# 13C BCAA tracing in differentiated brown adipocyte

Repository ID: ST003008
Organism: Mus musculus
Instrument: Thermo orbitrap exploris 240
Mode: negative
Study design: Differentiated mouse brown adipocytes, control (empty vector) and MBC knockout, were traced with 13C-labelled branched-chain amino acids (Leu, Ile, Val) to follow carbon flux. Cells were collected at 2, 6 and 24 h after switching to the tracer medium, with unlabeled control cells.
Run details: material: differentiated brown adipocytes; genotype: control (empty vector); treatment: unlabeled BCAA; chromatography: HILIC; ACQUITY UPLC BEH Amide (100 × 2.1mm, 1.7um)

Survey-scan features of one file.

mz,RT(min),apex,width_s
175.061,6.35,1.1e5,3
197.043,6.35,1.0e5,4
330.040,6.35,9.6e4,4
311.954,6.35,9.2e4,5
112.015,6.35,9.1e4,7
347.075,6.35,8.8e4,2
183.064,6.35,8.3e4,7
398.123,6.35,7.9e4,4
172.958,6.36,6.4e5,3
194.906,6.36,4.0e5,3
123.902,6.36,2.2e5,7
235.954,6.36,2.1e5,3
114.936,6.36,1.5e5,7
203.029,6.36,1.3e5,3
288.062,6.36,1.3e5,4
125.900,6.36,1.1e5,5
262.955,6.36,1.1e5,4
196.994,6.36,9.4e4,4
240.036,6.36,8.9e4,4
246.059,6.36,8.5e4,9
459.986,6.36,8.2e4,5
158.009,6.37,6.7e5,2
115.004,6.37,1.4e5,5
114.020,6.37,9.4e4,3
195.051,6.39,1.2e6,4
155.002,6.39,1.0e6,25
119.035,6.39,4.3e5,7
111.031,6.39,1.4e5,3
122.022,6.40,7.8e5,9
119.017,6.40,6.8e5,3
143.991,6.40,5.9e5,3
223.029,6.40,5.1e5,6
194.989,6.40,3.0e5,8
267.091,6.40,1.4e5,3
668.977,6.42,1.1e6,6
130.062,6.42,1.1e6,3
171.027,6.42,9.4e5,7
622.080,6.42,8.2e5,3
580.059,6.42,7.1e5,3
493.994,6.42,5.9e5,7
512.987,6.42,5.0e5,6
662.062,6.42,4.7e5,4
223.010,6.42,4.0e5,6
595.492,6.42,2.6e5,5
429.023,6.42,2.5e5,5
413.003,6.42,2.4e5,6
554.490,6.42,2.4e5,6
403.000,6.42,2.1e5,7
320.997,6.42,1.8e5,8
248.997,6.42,1.5e5,9
791.982,6.43,1.1e6,4
575.495,6.43,1.0e6,4
696.989,6.43,7.4e5,7
203.086,6.43,7.2e5,5
701.023,6.43,6.7e5,4
778.992,6.43,4.6e5,6
710.481,6.43,3.7e5,5
628.477,6.43,3.4e5,6
116.973,6.43,3.4e5,5
635.015,6.43,3.0e5,5
155.033,6.43,2.7e5,3
253.031,6.43,2.5e5,6
417.036,6.43,2.0e5,5
82.003,6.43,1.5e5,3
182.013,6.43,1.4e5,8
604.015,6.44,1.2e6,4
619.020,6.44,1.1e6,5
616.497,6.44,1.0e6,5
739.502,6.44,1.0e6,4
698.500,6.44,9.3e5,5
203.074,6.44,9.2e5,5
686.519,6.44,9.0e5,3
715.540,6.44,8.7e5,3
797.543,6.44,8.2e5,3
821.505,6.44,8.1e5,3
850.525,6.44,7.6e5,3
862.506,6.44,7.5e5,3
79.450,6.44,6.9e5,4
873.985,6.44,6.3e5,4
833.486,6.44,5.9e5,3
674.037,6.44,4.7e5,3
76.256,6.44,4.6e5,5
96.757,6.44,3.8e5,4
239.077,6.44,3.7e5,6
721.960,6.44,3.5e5,7
860.996,6.44,3.3e5,5
73.000,6.44,3.2e5,5
331.000,6.44,2.9e5,7
478.975,6.44,2.4e5,5
845.466,6.44,2.3e5,3
201.071,6.44,2.0e5,5
608.989,6.44,2.0e5,3
485.003,6.44,1.8e5,8
822.983,6.44,1.7e5,4
396.971,6.44,1.0e5,7
750.981,6.46,1.2e6,6
832.984,6.46,1.2e6,5
627.976,6.46,1.0e6,6
124.002,6.46,1.0e6,7
553.012,6.46,9.2e5,5
879.547,6.46,9.1e5,3
780.503,6.46,8.4e5,4
657.498,6.46,7.9e5,5
586.975,6.46,7.5e5,7
553.988,6.46,7.3e5,7
844.964,6.46,7.1e5,6
594.990,6.46,6.3e5,9
203.087,6.46,5.4e5,4
792.484,6.46,4.3e5,6
885.966,6.46,3.8e5,5
676.994,6.46,3.1e5,5
856.945,6.46,2.9e5,5
770.977,6.46,2.3e5,5
763.463,6.46,2.2e5,6
606.970,6.46,2.1e5,7
560.978,6.46,1.9e5,6
658.976,6.46,1.7e5,7
179.038,6.47,9.8e5,4
614.986,6.47,7.8e5,7
762.961,6.47,6.4e5,7
803.963,6.47,6.3e5,8
680.958,6.47,6.3e5,9
545.973,6.47,5.2e5,7
233.087,6.47,3.9e5,3
142.996,6.47,3.5e5,10
669.479,6.47,2.8e5,7
504.971,6.47,2.8e5,7
639.956,6.47,2.7e5,7
647.972,6.47,2.5e5,7
277.054,6.47,1.9e5,3
532.983,6.49,5.9e5,7
304.039,6.49,5.0e5,3
450.980,6.49,4.4e5,12
565.969,6.49,4.4e5,3
598.955,6.49,3.6e5,5
386.042,6.49,3.1e5,3
557.953,6.49,2.0e5,3
463.969,6.49,1.8e5,3
281.108,6.50,1.0e6,6
172.958,6.50,9.9e5,3
134.047,6.50,7.2e5,3
222.036,6.50,5.1e5,3
74.025,6.50,4.5e5,3
368.976,6.50,4.5e5,13
292.016,6.50,3.3e5,3
158.043,6.50,3.1e5,6
72.009,6.50,2.7e5,3
235.182,6.50,2.5e5,4
232.979,6.50,2.3e5,3
569.934,6.50,9.5e4,5
112.986,6.52,1.1e6,6
516.952,6.52,2.8e5,8
202.033,6.52,1.4e5,8
540.913,6.52,1.0e5,6
638.948,6.52,9.8e4,7
704.919,6.52,9.0e4,8
507.927,6.52,8.8e4,3
286.974,6.53,3.4e5,12
204.971,6.53,3.2e5,12
434.948,6.53,2.7e5,10
352.945,6.53,1.9e5,11
521.102,6.53,1.3e5,3
114.936,6.53,1.3e5,8
622.916,6.53,1.2e5,6
220.119,6.53,1.1e5,3
556.944,6.53,1.0e5,8
270.943,6.53,1.0e5,10
483.966,6.53,9.1e4,6
100.986,6.53,8.9e4,8
144.975,6.53,8.1e4,5
165.019,6.56,6.1e5,4
286.060,6.56,1.3e5,3
146.966,6.57,8.9e5,7
265.083,6.59,3.6e5,4
156.028,6.61,7.1e5,4
165.040,6.61,4.6e5,5
117.019,6.61,4.6e5,10
193.035,6.61,1.6e5,8
150.042,6.61,1.5e5,6
305.045,6.61,1.1e5,14
296.099,6.61,9.3e4,6
103.005,6.61,9.1e4,3
138.042,6.61,7.8e4,7
172.958,6.63,1.1e6,4
292.016,6.63,3.0e5,6
309.040,6.63,2.4e5,5
94.981,6.63,2.2e5,6
116.929,6.63,2.0e5,23
123.902,6.63,2.0e5,11
521.102,6.63,1.7e5,3
154.947,6.63,1.6e5,6
196.994,6.63,1.5e5,7
232.979,6.63,1.3e5,7
247.990,6.63,1.3e5,3
173.957,6.63,1.3e5,5
159.002,6.63,1.1e5,3
232.925,6.63,1.0e5,6
246.059,6.63,9.5e4,12
112.015,6.63,9.4e4,6
236.953,6.63,8.3e4,12
207.064,6.63,7.8e4,6
235.954,6.64,2.1e5,12
313.931,6.64,8.6e4,11
115.040,6.64,7.9e4,11
194.906,6.67,4.4e5,8
302.073,6.67,2.8e5,6
131.046,6.67,1.0e5,3
315.081,6.67,9.6e4,12
116.072,6.68,2.2e5,7
126.905,6.68,1.1e5,22
404.104,6.68,8.0e4,2
166.996,6.70,7.9e5,3
248.999,6.70,7.4e5,4
71.050,6.70,7.3e5,2
335.000,6.70,3.3e5,3
356.981,6.70,3.3e5,3
331.003,6.70,2.7e5,4
288.992,6.70,2.5e5,4
313.018,6.70,2.5e5,3
229.992,6.70,1.9e5,3
370.994,6.70,1.9e5,4
413.005,6.70,1.6e5,5
227.937,6.70,1.4e5,3
438.985,6.70,1.3e5,3
344.975,6.70,1.1e5,3
278.001,6.70,1.0e5,11
436.967,6.70,9.6e4,5
452.998,6.70,9.4e4,4
245.048,6.70,8.3e4,3
354.963,6.70,8.2e4,4
495.008,6.70,8.1e4,4
335.067,6.71,1.0e5,4
175.025,6.71,8.7e4,5
228.064,6.72,8.8e4,3
143.035,6.72,8.1e4,4
164.039,6.74,2.6e5,6
99.045,6.74,8.5e4,7
241.093,6.77,1.5e5,4
169.073,6.77,9.4e4,5
113.024,6.77,7.8e4,6
115.003,6.78,6.1e5,3
116.072,6.78,2.2e5,54
308.099,6.78,1.9e5,3
286.102,6.78,1.7e5,8
189.088,6.78,1.0e5,4
291.131,6.79,1.1e6,3
127.051,6.79,9.1e5,3
395.116,6.79,6.2e5,4
649.215,6.79,6.0e5,3
161.009,6.79,4.7e5,3
319.027,6.79,4.5e5,6
335.095,6.79,3.9e5,5
563.167,6.79,3.3e5,4
128.035,6.79,3.2e5,3
817.267,6.79,2.4e5,3
503.146,6.79,2.3e5,4
146.059,6.79,2.2e5,4
497.138,6.79,1.9e5,3
329.087,6.79,1.7e5,3
125.036,6.79,1.7e5,4
585.149,6.79,1.0e5,5
398.154,6.79,1.0e5,5
731.218,6.79,1.0e5,3
203.020,6.79,9.1e4,6
109.041,6.79,8.8e4,4
314.110,6.79,8.5e4,3
249.047,6.81,5.2e5,8
215.140,6.81,3.8e5,3
477.119,6.81,2.3e5,5
417.098,6.81,2.2e5,6
115.007,6.81,1.5e5,3
398.090,6.81,1.3e5,3
130.087,6.81,1.3e5,94
130.999,6.81,1.2e5,7
357.076,6.81,1.1e5,6
645.171,6.81,9.4e4,5
114.936,6.81,9.3e4,6
112.986,6.82,1.0e6,25
104.035,6.82,8.1e5,3
87.009,6.82,5.0e5,9
309.068,6.82,4.2e5,8
197.007,6.82,2.1e5,3
499.101,6.82,1.1e5,6
134.047,6.82,1.0e5,17
559.122,6.82,8.3e4,6
243.039,6.82,7.9e4,7
331.050,6.84,2.1e5,8
391.071,6.84,1.8e5,8
289.040,6.84,1.6e5,8
413.053,6.84,1.4e5,6
473.074,6.84,9.2e4,5
371.042,6.84,8.2e4,6
146.966,6.85,6.9e5,4
272.087,6.85,4.0e5,3
189.013,6.85,3.2e5,3
278.001,6.85,2.2e5,4
186.038,6.85,1.4e5,4
299.098,6.86,1.3e5,4
131.046,6.88,4.0e5,5
218.067,6.88,2.9e5,3
216.024,6.88,1.3e5,3
213.049,6.88,1.0e5,8
145.051,6.89,2.0e5,2
182.997,6.89,1.6e5,3
117.019,6.90,1.2e6,2
203.030,6.90,4.7e5,3
269.002,6.90,4.0e5,3
205.009,6.90,2.7e5,4
137.058,6.90,2.4e5,3
139.038,6.90,2.2e5,5
247.068,6.90,1.6e5,4
244.940,6.90,1.4e5,3
142.012,6.90,1.2e5,5
287.013,6.90,1.1e5,5
295.043,6.92,4.4e5,4
214.049,6.92,1.6e5,3
317.025,6.92,1.4e5,4
245.002,6.92,1.4e5,6
146.966,6.95,7.2e5,3
73.030,6.96,8.1e5,7
221.004,6.96,2.0e5,4
99.009,6.96,2.0e5,5
303.008,6.96,9.7e4,3
131.035,6.97,2.5e5,3
201.997,6.97,8.1e4,4
145.062,6.99,9.5e5,6
172.958,6.99,5.5e5,7
179.038,6.99,1.4e5,7
324.051,6.99,1.2e5,3
487.178,6.99,9.1e4,4
319.027,6.99,8.0e4,7
188.056,7.00,6.9e5,3
242.080,7.00,3.9e5,3
154.062,7.00,3.6e5,7
253.010,7.00,2.3e5,3
398.119,7.00,1.9e5,3
400.099,7.00,8.4e4,3
480.123,7.00,8.1e4,3
171.006,7.00,8.1e4,3
193.035,7.01,7.3e5,8
330.077,7.01,2.0e5,3
278.001,7.01,1.6e5,7
196.994,7.01,1.2e5,11
336.051,7.01,1.1e5,5
232.979,7.01,9.9e4,7
146.966,7.03,8.8e5,5
194.906,7.03,3.6e5,8
235.954,7.03,2.5e5,7
116.929,7.03,2.1e5,14
313.931,7.03,1.1e5,3
154.947,7.03,9.8e4,10
143.991,7.03,9.6e4,9
506.136,7.06,2.5e5,2
443.140,7.06,2.0e5,3
173.093,7.07,4.0e5,3
305.023,7.07,3.5e5,8
318.077,7.07,3.5e5,5
251.015,7.07,2.6e5,3
156.991,7.07,2.5e5,39
149.034,7.07,2.1e5,4
174.088,7.07,2.0e5,4
103.040,7.07,1.7e5,9
387.026,7.07,1.6e5,7
208.028,7.07,1.6e5,2
135.981,7.07,1.4e5,5
260.980,7.07,1.2e5,5
349.075,7.07,1.2e5,2
410.987,7.07,1.1e5,7
381.009,7.07,1.0e5,7
112.052,7.07,9.7e4,43
221.012,7.07,7.8e4,3
298.114,7.08,1.1e6,5
223.020,7.08,8.0e5,5
366.108,7.08,7.8e5,4
283.030,7.08,6.5e5,4
182.022,7.08,6.4e5,3
284.099,7.08,6.2e5,4
217.003,7.08,5.1e5,13
119.035,7.08,4.7e5,55
311.110,7.08,4.2e5,3
131.046,7.08,4.0e5,5
246.981,7.08,3.8e5,11
261.059,7.08,3.0e5,4
236.078,7.08,2.9e5,3
263.013,7.08,2.8e5,8
159.030,7.08,2.4e5,4
221.067,7.08,2.4e5,4
334.126,7.08,2.3e5,3
328.984,7.08,2.2e5,11
200.033,7.08,2.2e5,3
203.074,7.08,2.2e5,3
377.085,7.08,2.2e5,4
345.015,7.08,2.1e5,7
299.006,7.08,2.0e5,4
463.093,7.08,1.7e5,4
165.040,7.08,1.7e5,6
343.062,7.08,1.6e5,3
99.009,7.08,1.6e5,4
331.045,7.08,1.6e5,7
146.065,7.08,1.5e5,3
